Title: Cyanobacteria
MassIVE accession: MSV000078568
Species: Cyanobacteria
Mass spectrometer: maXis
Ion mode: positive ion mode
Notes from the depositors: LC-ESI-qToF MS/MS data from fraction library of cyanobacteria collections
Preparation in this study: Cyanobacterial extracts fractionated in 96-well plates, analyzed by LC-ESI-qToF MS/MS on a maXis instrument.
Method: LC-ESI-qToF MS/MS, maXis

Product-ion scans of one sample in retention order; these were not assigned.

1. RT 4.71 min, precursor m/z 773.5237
422.287, 1.00;
374.231, 0.48;
376.245, 0.37;
423.295, 0.25;
375.231, 0.16;
378.254, 0.14;
420.268, 0.11;
331.187, 0.08;
374.291, 0.07;
425.310, 0.07;
674.470, 0.07;
181.105, 0.07;
333.270, 0.07;
467.207, 0.07

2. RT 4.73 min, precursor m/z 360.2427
360.243, 1.00;
358.231, 0.43;
349.151, 0.14;
282.056, 0.14;
280.897, 0.13;
212.199, 0.12;
299.189, 0.12;
343.086, 0.12;
318.165, 0.12;
251.171, 0.11;
317.732, 0.11;
342.198, 0.10;
183.047, 0.10;
277.107, 0.10

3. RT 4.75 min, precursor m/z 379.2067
379.209, 1.00;
361.196, 0.25;
377.244, 0.13;
335.238, 0.11;
298.917, 0.11;
377.188, 0.11;
202.153, 0.10;
221.149, 0.10;
76.983, 0.10;
140.141, 0.10;
181.081, 0.09;
197.004, 0.09;
255.126, 0.09;
360.179, 0.09

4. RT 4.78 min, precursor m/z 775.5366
422.286, 1.00;
376.246, 0.35;
377.251, 0.16;
374.228, 0.14;
423.291, 0.12;
332.262, 0.08;
378.260, 0.07;
379.271, 0.07;
375.228, 0.06;
173.126, 0.06;
465.826, 0.06;
772.347, 0.06;
212.216, 0.05;
430.666, 0.05

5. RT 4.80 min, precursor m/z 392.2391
392.242, 1.00;
193.088, 0.09;
389.242, 0.08;
357.197, 0.07;
358.206, 0.07;
194.081, 0.07;
315.147, 0.07;
151.150, 0.07;
207.098, 0.06;
314.197, 0.06;
345.159, 0.06;
390.226, 0.06;
199.046, 0.06;
233.107, 0.06

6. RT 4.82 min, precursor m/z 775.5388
376.246, 1.00;
422.290, 0.81;
377.246, 0.28;
423.290, 0.19;
378.259, 0.11;
374.235, 0.05;
326.199, 0.05;
552.389, 0.05;
668.497, 0.04;
234.195, 0.04;
705.255, 0.04;
197.172, 0.04;
375.243, 0.04;
141.093, 0.04

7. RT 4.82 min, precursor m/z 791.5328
422.289, 1.00;
423.291, 0.13;
390.228, 0.12;
424.294, 0.07;
376.247, 0.06;
392.227, 0.05;
231.104, 0.04;
394.291, 0.04;
396.380, 0.04;
600.457, 0.04;
377.233, 0.04;
392.313, 0.04;
397.288, 0.04;
409.199, 0.04

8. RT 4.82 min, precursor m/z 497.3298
422.287, 1.00;
376.248, 0.29;
423.291, 0.19;
458.271, 0.11;
377.258, 0.10;
210.149, 0.10;
289.096, 0.07;
162.955, 0.07;
165.129, 0.07;
403.133, 0.06;
431.316, 0.06;
234.183, 0.06;
358.228, 0.06;
495.294, 0.06

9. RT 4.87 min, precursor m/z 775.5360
422.288, 1.00;
376.246, 0.40;
423.289, 0.28;
377.251, 0.20;
409.282, 0.15;
378.264, 0.15;
379.261, 0.14;
392.235, 0.14;
391.217, 0.14;
106.075, 0.12;
212.205, 0.12;
155.913, 0.11;
423.395, 0.10;
278.128, 0.10

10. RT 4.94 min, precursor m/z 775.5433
422.289, 1.00;
376.245, 0.96;
423.288, 0.31;
377.252, 0.26;
374.227, 0.22;
392.243, 0.17;
424.293, 0.13;
391.970, 0.12;
50.048, 0.11;
669.912, 0.11;
705.793, 0.11;
348.241, 0.10;
365.163, 0.10;
599.828, 0.10

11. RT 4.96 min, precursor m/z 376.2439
376.247, 1.00;
374.233, 0.12;
234.183, 0.09;
333.166, 0.04;
165.053, 0.04;
334.179, 0.04;
290.182, 0.03;
262.201, 0.03;
297.114, 0.03;
310.908, 0.03;
253.882, 0.03;
143.083, 0.03;
291.190, 0.03;
312.884, 0.03

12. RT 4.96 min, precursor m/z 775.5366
422.290, 1.00;
376.245, 0.86;
377.251, 0.22;
423.288, 0.19;
234.186, 0.13;
718.942, 0.10;
378.258, 0.10;
556.307, 0.09;
527.207, 0.09;
684.400, 0.09;
572.007, 0.08;
249.107, 0.08;
327.150, 0.08;
493.262, 0.08

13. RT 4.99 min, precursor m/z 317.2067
317.210, 1.00;
299.197, 0.16;
234.987, 0.08;
300.206, 0.08;
152.082, 0.06;
231.053, 0.06;
294.826, 0.06;
214.925, 0.06;
301.204, 0.06;
165.977, 0.06;
64.032, 0.05;
305.889, 0.05;
239.178, 0.05;
277.147, 0.05

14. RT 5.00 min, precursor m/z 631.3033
239.088, 1.00;
631.311, 0.54;
366.184, 0.42;
267.081, 0.40;
367.192, 0.40;
422.285, 0.31;
629.303, 0.30;
438.981, 0.29;
424.915, 0.27;
128.103, 0.25;
318.169, 0.24;
542.785, 0.24;
139.111, 0.23;
269.212, 0.23

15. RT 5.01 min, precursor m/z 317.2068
317.209, 1.00;
299.199, 0.15;
315.229, 0.05;
315.192, 0.04;
199.120, 0.03;
177.075, 0.03;
282.023, 0.03;
259.155, 0.03;
141.076, 0.03;
278.119, 0.03;
299.108, 0.03;
161.135, 0.03;
99.045, 0.03;
152.999, 0.03

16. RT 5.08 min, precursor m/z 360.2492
360.251, 1.00;
187.076, 0.02;
358.239, 0.02;
338.891, 0.01;
207.044, 0.01;
214.080, 0.01;
123.088, 0.01;
251.089, 0.01;
212.112, 0.01;
274.941, 0.01;
350.658, 0.01;
265.262, 0.01;
303.162, 0.01;
310.904, 0.01

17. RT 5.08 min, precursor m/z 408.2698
408.272, 1.00;
339.187, 0.14;
234.183, 0.13;
197.085, 0.10;
317.186, 0.07;
403.701, 0.07;
177.915, 0.06;
235.186, 0.06;
333.128, 0.06;
357.732, 0.06;
406.204, 0.06;
264.915, 0.06;
173.090, 0.06;
348.259, 0.06

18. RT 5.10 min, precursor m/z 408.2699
408.272, 1.00;
339.180, 0.19;
333.174, 0.14;
406.208, 0.13;
334.204, 0.11;
351.181, 0.11;
210.059, 0.10;
347.187, 0.10;
105.009, 0.09;
391.324, 0.09;
213.175, 0.09;
254.990, 0.09;
362.101, 0.08;
359.167, 0.08

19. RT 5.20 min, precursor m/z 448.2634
448.267, 1.00;
302.255, 0.12;
167.145, 0.11;
388.955, 0.10;
229.153, 0.09;
349.393, 0.08;
437.518, 0.08;
124.037, 0.08;
279.045, 0.08;
402.841, 0.08;
409.180, 0.08;
160.078, 0.07;
212.194, 0.07;
407.368, 0.07

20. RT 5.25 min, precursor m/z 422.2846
422.288, 1.00;
420.273, 0.27;
376.242, 0.09;
338.361, 0.04;
301.860, 0.03;
273.929, 0.03;
358.229, 0.03;
252.723, 0.03;
401.157, 0.03;
405.295, 0.03;
209.078, 0.03;
351.872, 0.03;
390.840, 0.03;
408.671, 0.03

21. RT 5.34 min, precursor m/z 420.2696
420.273, 1.00;
418.212, 0.06;
194.081, 0.04;
195.082, 0.03;
212.196, 0.03;
209.081, 0.03;
149.021, 0.02;
376.243, 0.02;
222.110, 0.02;
377.242, 0.02;
407.959, 0.02;
234.181, 0.02;
380.384, 0.02;
301.697, 0.02

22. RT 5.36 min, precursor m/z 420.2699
420.272, 1.00;
194.078, 0.12;
234.189, 0.04;
376.246, 0.04;
418.209, 0.03;
209.080, 0.03;
377.249, 0.02;
400.300, 0.02;
188.089, 0.02;
406.264, 0.02;
178.085, 0.02;
353.144, 0.02;
358.952, 0.02;
136.974, 0.02

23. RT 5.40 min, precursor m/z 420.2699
420.273, 1.00;
194.080, 0.12;
418.214, 0.04;
418.251, 0.04;
195.083, 0.02;
376.248, 0.02;
234.179, 0.01;
367.167, 0.01;
209.076, 0.01;
223.117, 0.01;
362.771, 0.01;
377.248, 0.01;
186.124, 0.01;
213.195, 0.01

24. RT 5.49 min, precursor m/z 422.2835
422.289, 1.00;
420.271, 0.68;
194.080, 0.11;
419.258, 0.09;
376.247, 0.07;
420.217, 0.07;
258.035, 0.07;
279.156, 0.06;
405.327, 0.06;
183.004, 0.06;
249.154, 0.06;
277.857, 0.06;
69.993, 0.06;
250.145, 0.06

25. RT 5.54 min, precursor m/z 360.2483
360.250, 1.00;
159.064, 0.17;
300.907, 0.10;
132.005, 0.10;
182.162, 0.09;
193.066, 0.09;
181.160, 0.09;
263.121, 0.08;
306.143, 0.08;
345.750, 0.08;
181.226, 0.08;
320.072, 0.08;
129.076, 0.08;
221.165, 0.08

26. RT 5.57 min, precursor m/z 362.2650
362.267, 1.00;
360.250, 0.73;
287.133, 0.04;
151.036, 0.04;
211.756, 0.04;
133.061, 0.04;
285.220, 0.04;
307.153, 0.04;
333.269, 0.04;
227.775, 0.04;
307.129, 0.04;
285.160, 0.04;
325.162, 0.04;
351.663, 0.04

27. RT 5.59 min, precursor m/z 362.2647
362.267, 1.00;
360.251, 0.34;
226.225, 0.01;
253.764, 0.01;
220.915, 0.01;
189.068, 0.01;
274.152, 0.01;
291.024, 0.01;
338.893, 0.01;
355.191, 0.01;
194.184, 0.01;
211.159, 0.01;
222.920, 0.01;
175.159, 0.01

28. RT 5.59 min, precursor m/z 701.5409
362.266, 1.00;
360.249, 0.37;
363.269, 0.22;
361.255, 0.07;
364.269, 0.05;
365.243, 0.05;
699.387, 0.04;
53.912, 0.04;
349.229, 0.04;
376.292, 0.04;
621.080, 0.04;
134.096, 0.04;
360.307, 0.03;
329.201, 0.03

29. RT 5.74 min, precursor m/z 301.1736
301.176, 1.00;
208.947, 0.09;
165.019, 0.07;
172.066, 0.07;
227.086, 0.07;
299.157, 0.07;
129.069, 0.07;
257.077, 0.06;
109.064, 0.06;
159.040, 0.06;
151.073, 0.06;
229.229, 0.06;
121.840, 0.06;
215.136, 0.06

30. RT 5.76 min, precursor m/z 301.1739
301.176, 1.00;
269.102, 0.08;
160.913, 0.07;
194.993, 0.07;
293.172, 0.07;
193.121, 0.07;
297.282, 0.06;
169.185, 0.06;
234.905, 0.06;
163.978, 0.06;
186.162, 0.06;
195.121, 0.06;
147.111, 0.06;
258.265, 0.06
